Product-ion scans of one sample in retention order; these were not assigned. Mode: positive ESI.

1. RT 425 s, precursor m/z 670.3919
(122.0612, 7) (134.0602, 6) (140.0698, 31) (152.0685, 20) (155.0126, 7) (170.0856, 7) (188.0934, 55) (198.0524, 10) (206.0885, 6) (250.0388, 6)
(294.0664, 12) (367.2641, 6) (367.3221, 100) (368.3167, 20) (568.3478, 11) (569.3339, 6) (586.3486, 17) (622.0459, 9)

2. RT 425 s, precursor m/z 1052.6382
(198.0552, 4) (298.3142, 4) (341.3069, 18) (342.3093, 5) (434.3009, 4) (452.3127, 100) (453.3165, 30) (454.3176, 4) (583.3361, 4)

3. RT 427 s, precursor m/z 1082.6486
(313.2784, 6) (341.3034, 100) (342.2795, 9) (342.3076, 34) (480.3440, 62) (481.2913, 6) (481.3461, 21) (482.2281, 5) (482.3185, 72) (483.3394, 11)
(483.3677, 13) (484.3304, 6) (487.2240, 6) (544.2973, 6) (544.3344, 6) (598.3867, 5) (628.3969, 12) (629.3908, 7)

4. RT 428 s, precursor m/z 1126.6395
(88.0383, 3) (106.0496, 12) (260.0518, 4) (341.3039, 49) (342.3062, 16) (354.2941, 4) (421.2714, 19) (422.2722, 4) (496.3391, 6) (508.3018, 35)
(509.3072, 8) (526.3130, 100) (527.3143, 30) (528.3226, 3)

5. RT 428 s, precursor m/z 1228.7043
(152.0800, 4) (378.1205, 5) (466.3356, 5) (482.2547, 4) (544.3276, 17) (545.3531, 6) (574.3610, 6) (574.3992, 4) (592.3599, 20) (593.3665, 13)
(610.3741, 19) (611.3577, 8) (624.3168, 8) (628.3182, 5) (628.3856, 100) (629.3887, 40) (630.4007, 7) (865.5097, 4)

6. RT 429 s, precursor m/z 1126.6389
(106.0501, 8) (260.0551, 5) (341.3038, 46) (342.3096, 11) (421.2711, 20) (422.2748, 5) (508.3046, 22) (509.3076, 6) (526.3135, 100) (527.3185, 25)
(528.3176, 5)

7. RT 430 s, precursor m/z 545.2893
(104.1058, 24) (106.0500, 7) (120.9681, 4) (152.0658, 4) (184.0739, 100) (207.9978, 19) (258.1113, 7) (260.0559, 5) (341.3070, 42) (342.3049, 11)
(365.3044, 4) (417.2314, 5) (443.2589, 16) (461.2639, 42) (462.2711, 4) (477.2230, 11) (478.2244, 5) (530.3723, 5)

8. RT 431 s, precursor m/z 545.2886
(86.0952, 11) (104.1066, 35) (184.0729, 100) (189.9862, 12) (207.9976, 29) (282.0334, 7) (341.2998, 53) (342.3142, 14) (421.2811, 8) (443.2543, 12)
(461.2658, 61) (477.2371, 14) (483.2574, 10) (485.2628, 26) (486.2849, 9) (495.2442, 7) (530.3546, 7) (534.2500, 8)

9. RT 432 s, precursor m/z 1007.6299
(341.3049, 33) (342.3075, 8) (421.2672, 5) (464.3120, 20) (465.3171, 5) (482.3235, 100) (483.3277, 26) (484.3305, 4) (526.3124, 8)

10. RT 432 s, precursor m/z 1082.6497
(341.3054, 26) (342.3035, 5) (421.2771, 4) (464.3152, 18) (465.3194, 4) (482.2604, 4) (482.3234, 100) (483.3253, 32) (484.3218, 4)

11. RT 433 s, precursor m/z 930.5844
(124.0105, 5) (184.0695, 9) (198.0577, 6) (216.0601, 5) (310.3039, 4) (341.3031, 87) (342.3068, 19) (343.3138, 5) (421.2280, 5) (421.2706, 10)
(422.2743, 5) (452.3151, 7) (464.3147, 31) (465.3202, 14) (480.3522, 10) (482.3248, 100) (483.3283, 34) (484.3390, 6)

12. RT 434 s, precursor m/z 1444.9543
(464.3211, 4) (480.3516, 15) (482.3235, 83) (483.2827, 5) (483.3294, 26) (484.3316, 10) (919.6219, 4) (963.4985, 5) (963.6380, 100) (963.9588, 3)
(964.5262, 7) (964.6440, 47) (965.6428, 19) (966.6484, 4) (1444.9689, 9)

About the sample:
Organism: Mus musculus
Instrument: maXis
Preparation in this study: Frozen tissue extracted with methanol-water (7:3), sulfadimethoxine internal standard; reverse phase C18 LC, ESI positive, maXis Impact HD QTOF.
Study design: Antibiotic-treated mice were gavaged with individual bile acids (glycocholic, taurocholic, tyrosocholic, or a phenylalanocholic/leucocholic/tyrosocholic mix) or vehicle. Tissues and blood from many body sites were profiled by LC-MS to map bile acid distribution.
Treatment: vehicle gavage
Material: stomach
Extract: methanol-water (7:3)
Background: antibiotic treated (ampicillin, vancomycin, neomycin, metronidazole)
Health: healthy
Method: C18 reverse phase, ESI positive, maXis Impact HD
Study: Antibiotic Mice All Tissue
Tags: Antibiotics, Bile Acids, Mice tissue
MassIVE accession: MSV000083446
